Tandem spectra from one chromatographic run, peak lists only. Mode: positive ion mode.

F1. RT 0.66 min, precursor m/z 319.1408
85.0287 / 4
85.0399 / 11
139.0868 / 18
157.0497 / 3
157.0975 / 100
319.1366 / 97

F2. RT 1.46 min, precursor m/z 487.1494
98.9755 / 8
219.0183 / 15
237.0284 / 17
260.0207 / 2
261.0797 / 10
267.0908 / 2
279.0903 / 31
297.1008 / 28
303.0896 / 8
315.1122 / 5
321.1015 / 11
339.1125 / 4
441.1438 / 100
487.1491 / 7

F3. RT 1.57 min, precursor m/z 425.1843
86.0604 / 1
107.0492 / 24
129.0312 / 1
157.0475 / 16
185.0419 / 4
263.0907 / 1
309.0961 / 2
319.1007 / 2
385.6694 / 1
425.1805 / 100

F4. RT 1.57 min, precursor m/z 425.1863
86.0599 / 1
107.0493 / 30
129.0318 / 2
157.0475 / 23
185.0419 / 5
248.8893 / 1
304.1606 / 1
309.0967 / 4
319.1008 / 1
425.1811 / 100

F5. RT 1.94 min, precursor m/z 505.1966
133.0318 / 8
135.0464 / 7
145.0301 / 2
163.0395 / 100
181.0531 / 52
213.0672 / 7
287.1104 / 17
307.0811 / 7
343.1315 / 3

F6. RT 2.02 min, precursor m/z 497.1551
98.9752 / 2
175.0636 / 7
217.0755 / 10
219.0179 / 25
237.0287 / 20
259.0858 / 5
317.1141 / 10
319.1069 / 43
337.1181 / 36
396.3427 / 2
433.1050 / 2
451.1493 / 100

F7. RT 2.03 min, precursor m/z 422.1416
85.0287 / 4
88.9223 / 4
93.0701 / 19
97.0287 / 5
148.0636 / 3
160.9053 / 3
166.0503 / 4
179.1075 / 5
224.0710 / 11
225.1495 / 6
226.0738 / 6
227.1181 / 5
240.0889 / 5
241.0651 / 11
241.0978 / 17
243.1595 / 4
255.1134 / 87
258.1895 / 3
268.0865 / 3
273.1233 / 4
283.1081 / 44
301.1187 / 100

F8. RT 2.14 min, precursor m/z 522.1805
101.0600 / 3
119.0494 / 4
134.0813 / 2
147.0448 / 5
175.0392 / 28
177.0550 / 17
178.0582 / 9
183.0686 / 8
207.0656 / 100
260.8883 / 2
289.1151 / 2
386.2304 / 2
406.8194 / 2

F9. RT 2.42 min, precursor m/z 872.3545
107.0562 / 4
199.0528 / 4
204.0663 / 27
259.1078 / 24
301.1178 / 76
319.1289 / 100
337.1389 / 40
357.1450 / 5
403.0331 / 18
404.7953 / 4
427.0316 / 5
487.3544 / 5
500.0926 / 4

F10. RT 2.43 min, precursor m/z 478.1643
98.0596 / 4
124.0760 / 8
127.0393 / 4
132.0114 / 29
136.0750 / 4
166.0855 / 7
172.0393 / 24
190.0498 / 18
200.0008 / 5
204.0657 / 100
207.0654 / 5
208.2658 / 4
218.0111 / 15
232.0285 / 7
297.1233 / 10
325.1183 / 71
343.1293 / 23
357.1448 / 5
459.5522 / 4
478.1681 / 9

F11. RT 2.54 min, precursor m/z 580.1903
148.0369 / 3
163.0389 / 5
179.0554 / 38
315.0744 / 5
316.0803 / 9
347.0993 / 11
348.1084 / 8
360.0712 / 13
361.0800 / 20
391.0886 / 9
392.0988 / 17
393.1057 / 3
504.1736 / 5
516.1376 / 3
548.1642 / 100
580.1876 / 9

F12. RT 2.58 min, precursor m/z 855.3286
145.0610 / 3
166.0870 / 3
169.8018 / 2
172.0390 / 2
204.0656 / 24
230.0039 / 2
241.0978 / 3
255.1132 / 19
257.1302 / 3
259.1082 / 34
283.1077 / 16
301.1183 / 100
319.1281 / 31
325.1185 / 5
351.0987 / 3
445.1608 / 51
463.1699 / 38
466.3199 / 3
481.1841 / 13
504.1770 / 3
564.1555 / 3
787.4229 / 2

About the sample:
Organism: Cucumis melo
Acquired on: Q Exactive
Sample: treatment: Pseudomonas 1606 and 3610 together; material: leaf 4
Data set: bacterized plants
